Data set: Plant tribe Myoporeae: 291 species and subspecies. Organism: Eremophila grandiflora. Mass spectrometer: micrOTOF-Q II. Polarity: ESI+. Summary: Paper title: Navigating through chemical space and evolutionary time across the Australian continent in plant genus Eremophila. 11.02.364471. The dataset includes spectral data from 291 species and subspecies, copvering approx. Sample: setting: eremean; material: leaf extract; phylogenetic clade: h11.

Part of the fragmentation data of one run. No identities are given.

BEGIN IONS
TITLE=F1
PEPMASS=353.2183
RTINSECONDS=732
299.201 33
175.149 17
151.112 37
147.117 24
133.102 100
123.117 29
121.101 22
119.085 24
107.085 33
105.070 20
END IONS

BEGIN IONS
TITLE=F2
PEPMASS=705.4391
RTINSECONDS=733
354.236 13
353.231 59
336.224 18
335.221 100
318.217 5
317.210 21
299.199 6
151.111 3
END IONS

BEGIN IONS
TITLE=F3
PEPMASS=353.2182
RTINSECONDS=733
299.200 38
175.149 19
151.112 42
147.118 27
133.101 100
123.117 27
121.101 25
119.086 23
107.085 32
105.070 17
END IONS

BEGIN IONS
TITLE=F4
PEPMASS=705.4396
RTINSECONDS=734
354.236 13
353.233 57
336.225 19
335.221 100
318.213 5
317.210 21
299.199 7
271.205 3
END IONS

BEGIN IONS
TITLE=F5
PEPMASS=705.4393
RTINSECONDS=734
354.236 13
353.232 59
336.224 20
335.221 100
318.213 5
317.210 23
299.200 6
END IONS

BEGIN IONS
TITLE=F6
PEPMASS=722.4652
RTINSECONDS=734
370.259 3
354.235 20
353.231 100
336.225 6
335.221 36
317.211 5
END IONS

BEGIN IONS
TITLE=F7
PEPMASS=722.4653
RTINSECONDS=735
370.257 4
354.235 22
353.231 100
336.223 6
335.220 33
317.209 4
END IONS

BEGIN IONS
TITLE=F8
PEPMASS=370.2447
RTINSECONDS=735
335.219 32
317.206 100
299.199 88
289.212 38
281.189 32
253.194 27
151.112 68
147.119 27
133.100 98
123.116 28
END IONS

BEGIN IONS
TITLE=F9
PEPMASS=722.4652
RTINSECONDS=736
370.260 4
354.236 21
353.232 100
336.225 7
335.221 32
317.208 4
END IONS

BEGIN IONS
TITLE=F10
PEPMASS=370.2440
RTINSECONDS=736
335.219 56
317.211 57
299.197 89
211.146 31
175.147 31
151.109 66
133.099 100
127.111 32
123.119 35
107.085 36
END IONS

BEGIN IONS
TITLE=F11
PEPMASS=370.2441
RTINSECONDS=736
335.217 35
317.211 65
299.202 67
211.150 26
151.112 56
147.116 27
133.101 100
127.112 29
123.116 22
107.086 33
END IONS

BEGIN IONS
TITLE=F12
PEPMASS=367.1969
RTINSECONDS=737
317.210 21
299.200 29
289.213 26
167.070 100
151.111 27
147.116 25
133.102 32
121.099 24
111.082 24
93.069 40
END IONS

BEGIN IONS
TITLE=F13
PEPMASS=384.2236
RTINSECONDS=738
175.148 12
167.071 100
165.125 22
147.116 29
139.073 15
137.133 17
127.109 18
123.116 12
95.083 12
93.070 22
END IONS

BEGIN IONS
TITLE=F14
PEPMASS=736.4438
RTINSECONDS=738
384.238 24
368.215 25
367.209 100
365.230 8
353.227 12
350.202 8
349.199 37
336.218 7
335.228 8
165.127 10
END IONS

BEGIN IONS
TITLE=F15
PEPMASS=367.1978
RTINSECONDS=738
335.222 19
167.070 100
165.127 29
151.110 21
147.116 28
137.136 29
133.101 31
121.100 22
111.081 24
93.069 30
END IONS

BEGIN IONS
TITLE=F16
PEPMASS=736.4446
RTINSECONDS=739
384.234 24
369.220 7
368.214 26
367.211 100
365.232 9
353.231 20
350.201 9
349.198 36
335.216 7
165.127 19
END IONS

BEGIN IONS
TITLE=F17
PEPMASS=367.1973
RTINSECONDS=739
167.071 100
165.126 22
147.118 19
139.074 13
137.131 24
121.102 14
111.080 17
95.085 17
93.069 28
81.069 16
END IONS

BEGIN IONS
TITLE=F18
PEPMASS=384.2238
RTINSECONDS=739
168.076 11
167.070 100
165.126 30
147.116 23
139.078 11
137.133 15
121.100 15
107.084 14
93.071 17
81.069 14
END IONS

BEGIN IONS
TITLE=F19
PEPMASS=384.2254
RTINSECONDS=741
168.075 12
167.070 100
165.128 24
147.116 30
137.133 18
121.102 13
111.081 21
95.084 13
93.071 20
81.069 19
END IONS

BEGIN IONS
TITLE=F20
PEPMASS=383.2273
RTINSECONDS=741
167.070 100
165.129 30
147.117 39
139.075 18
137.130 32
121.100 21
107.087 15
105.070 18
93.071 24
81.069 25
END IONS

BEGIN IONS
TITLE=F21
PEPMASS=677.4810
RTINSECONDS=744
340.262 13
339.251 53
323.245 3
322.245 22
321.241 93
304.234 19
303.230 100
285.211 5
267.212 5
185.122 4
END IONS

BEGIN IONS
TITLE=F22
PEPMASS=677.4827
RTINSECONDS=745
340.257 11
339.251 51
323.245 4
322.245 31
321.241 100
304.236 13
303.230 82
285.216 8
267.213 3
161.126 4
END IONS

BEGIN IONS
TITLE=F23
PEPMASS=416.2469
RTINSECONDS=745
349.214 7
317.213 6
303.193 6
285.175 8
127.111 26
114.099 10
113.095 100
109.101 16
95.087 24
82.117 6
END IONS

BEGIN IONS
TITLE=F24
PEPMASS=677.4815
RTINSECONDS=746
341.257 3
340.255 11
339.251 51
322.243 24
321.242 100
305.239 4
304.235 17
303.230 83
285.219 6
195.135 3
END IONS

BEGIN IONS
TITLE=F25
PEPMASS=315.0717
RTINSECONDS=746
301.068 18
300.063 100
299.053 7
285.045 6
272.067 4
257.048 4
135.040 5
121.099 4
108.064 5
END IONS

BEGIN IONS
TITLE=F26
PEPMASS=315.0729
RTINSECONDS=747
301.067 18
300.062 100
299.052 7
285.042 4
END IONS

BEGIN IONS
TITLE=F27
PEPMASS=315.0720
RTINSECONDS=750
301.065 17
300.062 100
299.053 4
285.041 4
END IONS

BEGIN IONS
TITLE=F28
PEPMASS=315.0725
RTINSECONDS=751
301.066 20
300.062 100
299.056 4
285.037 5
272.065 4
END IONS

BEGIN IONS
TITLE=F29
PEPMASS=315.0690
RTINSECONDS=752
301.068 13
300.062 100
299.054 4
285.038 5
END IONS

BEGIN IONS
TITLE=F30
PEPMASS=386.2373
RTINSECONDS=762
315.198 23
301.179 100
283.172 32
273.185 45
255.172 31
205.120 28
167.105 55
121.099 23
109.102 21
107.083 26
END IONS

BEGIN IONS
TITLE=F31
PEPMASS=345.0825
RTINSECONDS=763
331.073 16
330.073 100
329.064 54
315.048 34
313.073 12
312.060 74
288.062 11
287.054 52
284.069 9
281.047 26
END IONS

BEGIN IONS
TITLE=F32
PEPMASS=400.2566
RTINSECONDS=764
315.195 12
287.197 13
181.124 63
163.112 21
153.088 11
128.117 14
127.114 100
123.081 42
121.103 16
109.102 51
END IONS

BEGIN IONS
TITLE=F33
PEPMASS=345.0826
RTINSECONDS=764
331.073 12
330.071 100
329.066 57
315.049 30
313.070 13
312.062 71
288.064 8
287.055 40
282.043 7
281.044 33
END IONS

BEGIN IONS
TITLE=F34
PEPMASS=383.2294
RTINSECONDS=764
301.181 31
287.193 18
181.120 27
153.089 40
137.094 25
127.113 100
123.080 41
121.101 33
109.102 92
107.084 27
END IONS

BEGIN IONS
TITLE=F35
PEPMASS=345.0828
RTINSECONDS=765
331.075 20
330.073 100
329.066 65
315.050 33
313.066 17
312.063 76
288.058 7
287.054 42
284.065 12
281.045 38
END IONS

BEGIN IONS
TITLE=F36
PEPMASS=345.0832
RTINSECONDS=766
331.074 17
330.072 100
329.065 61
315.050 32
313.066 15
312.061 77
288.059 6
287.054 42
284.068 9
281.045 35
END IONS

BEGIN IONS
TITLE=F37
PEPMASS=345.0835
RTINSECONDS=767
331.076 18
330.073 100
329.065 66
316.052 5
315.051 34
313.067 14
312.062 79
287.055 43
284.068 9
281.045 35
END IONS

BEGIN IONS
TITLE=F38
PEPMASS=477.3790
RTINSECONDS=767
204.182 12
203.179 100
161.133 12
153.127 17
147.115 33
133.100 14
109.101 27
107.085 25
95.085 33
81.069 14
END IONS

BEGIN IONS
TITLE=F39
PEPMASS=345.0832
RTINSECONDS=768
331.076 17
330.072 100
329.064 66
315.049 36
313.067 14
312.062 77
288.058 6
287.054 43
284.069 9
281.043 39
END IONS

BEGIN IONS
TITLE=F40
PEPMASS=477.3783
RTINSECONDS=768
204.184 15
203.179 100
161.130 13
153.125 24
147.117 25
133.101 12
119.085 11
109.102 27
107.084 31
95.085 31
END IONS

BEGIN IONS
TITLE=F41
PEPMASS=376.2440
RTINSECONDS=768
358.251 16
303.192 18
302.182 100
294.192 22
293.185 72
292.198 75
275.178 17
219.128 15
210.118 18
209.127 47
END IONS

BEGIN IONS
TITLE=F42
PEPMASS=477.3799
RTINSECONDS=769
203.178 100
161.132 19
153.129 23
147.116 31
133.100 16
109.101 27
107.087 28
105.069 19
95.086 33
81.070 15
END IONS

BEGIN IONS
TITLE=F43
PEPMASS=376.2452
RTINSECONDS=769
359.284 9
358.246 8
303.191 16
302.184 100
294.189 18
293.190 79
292.198 72
275.172 22
218.141 8
209.139 35
END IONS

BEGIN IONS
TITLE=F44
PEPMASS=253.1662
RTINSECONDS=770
189.167 44
150.136 15
149.132 100
147.122 20
137.134 16
135.118 12
133.101 26
107.084 28
105.072 26
93.070 43
END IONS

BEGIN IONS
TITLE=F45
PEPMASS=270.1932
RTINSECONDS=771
235.171 22
217.158 12
190.168 13
189.166 73
149.132 100
147.117 28
133.100 19
107.084 13
105.069 13
93.068 13
END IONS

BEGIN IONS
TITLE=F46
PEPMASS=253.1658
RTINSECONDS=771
189.163 45
150.136 19
149.134 100
147.119 38
133.103 22
121.099 15
107.085 36
105.069 18
93.070 49
81.068 17
END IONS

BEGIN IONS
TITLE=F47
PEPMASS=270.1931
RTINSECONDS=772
235.168 31
207.171 19
189.163 79
149.132 100
147.117 46
133.102 29
121.100 14
107.088 15
105.069 16
93.071 35
END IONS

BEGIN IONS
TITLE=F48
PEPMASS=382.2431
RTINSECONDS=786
333.207 90
316.196 28
315.196 100
297.186 28
287.203 46
269.191 35
135.116 31
133.099 28
123.116 25
95.085 25
END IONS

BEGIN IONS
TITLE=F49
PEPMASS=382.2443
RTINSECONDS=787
347.221 20
334.213 20
333.206 100
316.198 21
315.194 87
297.183 25
287.201 45
269.191 25
123.118 17
109.104 17
END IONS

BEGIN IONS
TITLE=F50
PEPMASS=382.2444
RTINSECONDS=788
347.223 19
334.208 21
333.204 100
315.193 82
297.184 27
287.199 58
269.192 27
241.191 22
123.117 21
107.085 18
END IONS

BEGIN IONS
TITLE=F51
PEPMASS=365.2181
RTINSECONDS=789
333.206 42
315.193 94
297.184 48
287.199 100
269.189 59
241.193 47
173.132 41
123.116 45
107.086 49
95.086 41
END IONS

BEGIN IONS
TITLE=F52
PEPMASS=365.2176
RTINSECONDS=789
333.203 48
315.193 97
287.199 100
269.190 57
241.195 46
173.132 46
107.086 46
95.085 49
93.070 50
81.069 47
END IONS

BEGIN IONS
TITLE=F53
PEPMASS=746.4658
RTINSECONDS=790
383.264 8
382.256 34
367.240 4
366.235 23
365.232 100
347.216 5
333.203 7
315.191 3
END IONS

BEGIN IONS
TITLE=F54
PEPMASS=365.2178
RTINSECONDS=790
315.194 87
297.185 48
287.202 100
269.190 51
241.193 50
173.133 48
107.086 55
95.085 53
93.070 50
81.069 48
END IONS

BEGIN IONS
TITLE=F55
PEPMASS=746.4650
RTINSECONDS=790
383.263 6
382.258 30
366.234 24
365.231 100
333.208 5
END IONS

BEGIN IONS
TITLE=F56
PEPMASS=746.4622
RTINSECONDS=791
383.264 8
382.259 26
366.237 19
365.232 100
347.216 4
333.206 6
END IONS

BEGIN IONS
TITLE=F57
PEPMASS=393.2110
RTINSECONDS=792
377.259 16
376.259 100
297.175 36
251.168 13
219.137 39
201.128 39
191.142 47
175.148 19
133.107 18
95.048 40
END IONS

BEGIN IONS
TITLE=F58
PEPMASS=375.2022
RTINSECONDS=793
315.195 20
297.182 13
201.126 42
191.140 17
175.148 18
113.094 15
95.082 13
95.048 100
83.048 51
67.055 15
END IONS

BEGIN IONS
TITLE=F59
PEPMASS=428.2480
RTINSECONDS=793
375.217 50
315.194 49
297.171 73
237.149 31
219.134 45
201.126 100
191.144 34
175.147 30
113.096 42
95.048 61
END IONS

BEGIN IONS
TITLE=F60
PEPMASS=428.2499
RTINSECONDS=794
375.216 51
315.197 72
297.173 100
237.147 44
219.141 70
201.127 100
191.142 71
175.145 50
113.097 61
95.049 84
END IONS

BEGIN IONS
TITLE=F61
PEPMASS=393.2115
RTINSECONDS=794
377.267 23
376.256 95
297.169 53
255.159 27
219.137 52
201.127 60
191.142 100
141.048 23
133.101 49
95.048 54
END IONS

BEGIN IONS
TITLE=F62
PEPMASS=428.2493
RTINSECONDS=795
375.214 56
315.197 45
297.173 74
237.149 43
219.137 50
201.125 100
191.142 76
175.148 52
113.095 60
95.049 56
END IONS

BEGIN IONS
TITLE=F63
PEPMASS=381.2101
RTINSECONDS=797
333.203 100
319.224 32
315.196 91
297.180 29
287.201 60
269.189 31
173.133 26
167.070 61
147.117 31
121.101 29
END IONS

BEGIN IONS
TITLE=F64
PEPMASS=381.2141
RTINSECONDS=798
347.218 26
333.204 71
315.193 100
297.183 45
287.200 67
269.187 34
241.198 27
167.071 38
93.073 24
81.069 29
END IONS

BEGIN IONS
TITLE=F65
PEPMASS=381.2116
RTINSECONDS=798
333.205 100
315.196 80
297.186 33
287.203 43
269.189 48
241.197 26
167.069 70
121.103 23
109.103 23
95.085 28
END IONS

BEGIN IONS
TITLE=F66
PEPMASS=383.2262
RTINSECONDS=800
334.210 25
333.207 98
315.197 100
297.182 37
287.199 82
269.192 34
167.068 25
127.111 39
109.101 35
107.085 33
END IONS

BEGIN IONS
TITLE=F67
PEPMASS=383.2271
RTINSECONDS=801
347.220 24
334.202 23
333.206 100
315.193 100
297.186 33
287.201 55
269.191 25
241.194 26
127.112 67
109.101 42
END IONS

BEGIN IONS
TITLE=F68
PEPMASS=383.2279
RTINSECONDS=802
334.207 27
333.205 99
316.195 23
315.194 91
297.181 43
287.199 67
269.189 28
151.111 23
127.112 100
109.101 72
END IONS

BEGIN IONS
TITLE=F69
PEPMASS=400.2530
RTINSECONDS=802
334.213 5
333.211 25
315.190 14
253.108 6
167.072 6
128.114 12
127.112 100
113.095 14
109.102 32
95.086 7
END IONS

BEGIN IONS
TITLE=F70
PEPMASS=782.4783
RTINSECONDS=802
747.447 18
729.490 12
729.440 11
383.246 13
381.227 18
366.237 10
365.233 27
348.229 19
347.221 100
315.201 14
END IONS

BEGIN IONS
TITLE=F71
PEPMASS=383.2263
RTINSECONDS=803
347.220 20
333.204 100
315.195 77
297.188 28
287.199 50
269.190 19
127.111 76
123.116 19
109.101 49
95.085 21
END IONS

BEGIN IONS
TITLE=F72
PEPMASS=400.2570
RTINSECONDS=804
333.200 30
316.189 5
315.194 20
287.200 8
285.179 5
181.118 5
128.117 11
127.112 100
123.081 5
109.101 38
END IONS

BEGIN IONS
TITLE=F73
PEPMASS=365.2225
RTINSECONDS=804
333.202 39
316.201 35
315.194 100
297.184 44
287.201 67
269.188 47
241.195 37
123.118 34
107.085 42
95.085 36
END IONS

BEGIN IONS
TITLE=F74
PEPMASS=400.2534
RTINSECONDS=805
334.204 13
333.200 15
316.197 8
315.196 16
297.183 6
287.195 9
269.193 9
127.112 100
109.101 38
107.085 7
END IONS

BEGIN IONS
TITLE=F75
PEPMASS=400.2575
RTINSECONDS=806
334.208 8
333.205 23
316.200 9
315.192 27
297.184 7
287.197 8
167.106 7
128.118 7
127.112 100
109.101 39
END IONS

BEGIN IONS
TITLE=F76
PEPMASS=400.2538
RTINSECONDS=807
334.204 6
333.204 22
316.197 5
315.194 15
305.214 6
297.182 5
269.182 6
128.116 9
127.112 100
109.102 37
END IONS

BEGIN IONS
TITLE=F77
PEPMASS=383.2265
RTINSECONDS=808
334.206 7
333.206 14
316.200 12
315.193 30
287.196 13
173.129 9
127.111 100
123.113 8
109.100 74
81.070 7
END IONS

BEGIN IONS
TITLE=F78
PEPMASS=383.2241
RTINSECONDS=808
333.204 18
315.191 20
297.174 10
287.193 7
141.091 9
128.111 8
127.112 100
121.099 9
109.102 68
81.069 9
END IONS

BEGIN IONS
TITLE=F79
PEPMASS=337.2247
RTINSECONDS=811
161.132 55
147.116 59
135.119 62
133.101 62
121.103 73
119.086 70
107.086 79
95.085 85
93.070 53
81.069 100
END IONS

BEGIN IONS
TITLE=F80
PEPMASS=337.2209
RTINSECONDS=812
161.134 51
147.117 56
135.118 57
121.102 52
119.084 100
107.086 82
105.069 52
95.085 65
93.069 48
81.069 57
END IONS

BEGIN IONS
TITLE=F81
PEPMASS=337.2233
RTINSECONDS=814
161.132 67
147.116 59
135.116 59
133.100 82
121.100 66
119.084 89
107.085 100
95.085 69
93.071 69
81.068 77
END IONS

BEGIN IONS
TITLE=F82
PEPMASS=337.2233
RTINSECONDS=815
161.131 63
147.116 56
135.116 67
121.101 55
119.084 81
109.101 64
107.086 100
95.085 79
93.070 65
81.069 80
END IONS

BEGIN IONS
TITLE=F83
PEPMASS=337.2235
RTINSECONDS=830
147.116 44
133.104 38
121.101 74
119.085 73
109.100 54
107.084 100
105.068 38
95.085 75
93.070 42
81.069 41
END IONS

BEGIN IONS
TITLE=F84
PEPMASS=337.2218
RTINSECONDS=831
289.216 49
161.133 62
147.116 53
133.104 56
121.100 60
119.086 69
109.100 59
107.086 100
95.086 72
81.069 51
END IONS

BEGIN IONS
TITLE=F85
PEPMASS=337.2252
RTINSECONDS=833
289.213 69
161.131 73
147.115 63
135.117 49
133.101 68
121.102 88
119.087 80
109.101 61
107.085 100
81.069 84
END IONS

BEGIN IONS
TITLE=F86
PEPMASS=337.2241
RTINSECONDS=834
289.213 67
161.131 96
149.132 57
147.118 65
121.102 78
119.085 71
107.087 100
105.068 56
93.071 55
81.070 90
END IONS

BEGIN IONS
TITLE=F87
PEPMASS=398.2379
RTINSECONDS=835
331.183 25
285.179 22
167.069 100
165.128 45
147.114 23
137.130 30
121.105 19
95.084 16
93.072 19
81.068 16
END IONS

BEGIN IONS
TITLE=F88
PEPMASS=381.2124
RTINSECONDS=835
285.188 19
167.071 100
165.125 32
147.117 38
139.073 17
123.115 19
121.101 26
105.068 16
93.070 35
81.070 22
END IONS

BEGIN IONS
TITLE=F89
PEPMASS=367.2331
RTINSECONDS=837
299.192 41
273.187 61
255.170 35
147.117 44
133.101 100
123.116 35
121.102 35
119.087 47
107.086 51
95.086 34
END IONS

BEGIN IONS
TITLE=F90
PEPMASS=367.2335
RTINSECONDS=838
317.212 27
299.200 62
273.184 27
151.111 51
147.117 30
133.100 100
123.116 52
121.102 45
107.086 50
81.070 25
END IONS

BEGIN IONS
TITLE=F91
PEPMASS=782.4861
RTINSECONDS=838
749.505 17
748.469 31
747.467 71
730.461 35
729.455 61
711.452 27
383.242 23
365.232 63
348.224 21
347.220 100
END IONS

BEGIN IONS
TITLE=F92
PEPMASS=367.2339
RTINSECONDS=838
317.210 28
299.199 62
253.195 27
151.111 42
147.116 32
133.101 100
123.117 42
121.101 26
119.086 22
107.085 34
END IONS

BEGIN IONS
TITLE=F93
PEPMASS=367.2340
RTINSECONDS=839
317.211 27
299.200 57
253.193 25
151.111 47
147.117 30
133.101 100
123.117 44
121.100 26
119.085 27
107.085 35
END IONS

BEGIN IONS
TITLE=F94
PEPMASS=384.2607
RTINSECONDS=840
335.221 43
317.211 89
299.198 100
289.216 29
281.192 24
271.201 32
151.110 44
133.101 63
123.116 38
121.101 22
END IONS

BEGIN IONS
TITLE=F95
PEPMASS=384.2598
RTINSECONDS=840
335.219 61
318.212 25
317.210 96
299.201 100
271.204 32
151.110 72
147.116 35
133.102 89
123.116 51
107.087 29
END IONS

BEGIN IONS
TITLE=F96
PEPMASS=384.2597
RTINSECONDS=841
335.221 49
318.214 25
317.210 98
299.199 100
271.203 44
253.197 29
151.112 77
133.101 83
123.117 46
107.085 33
END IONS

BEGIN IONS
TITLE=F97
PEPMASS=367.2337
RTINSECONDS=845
317.210 31
299.200 54
151.112 46
147.116 36
133.101 100
123.116 43
121.102 23
119.085 23
107.086 31
95.085 21
END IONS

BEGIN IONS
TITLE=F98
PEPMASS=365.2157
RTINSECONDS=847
317.210 38
299.201 56
271.206 23
253.194 22
151.111 43
147.117 28
133.100 100
123.117 44
121.101 27
107.086 36
END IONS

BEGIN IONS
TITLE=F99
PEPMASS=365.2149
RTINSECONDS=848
317.210 32
299.199 62
289.214 30
253.194 24
151.112 47
147.117 32
133.102 100
123.118 40
121.100 27
107.085 39
END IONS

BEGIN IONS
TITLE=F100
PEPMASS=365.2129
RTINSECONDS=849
317.211 36
299.197 72
271.202 32
175.149 32
173.134 29
151.110 48
147.118 31
133.101 100
123.116 35
107.086 35
END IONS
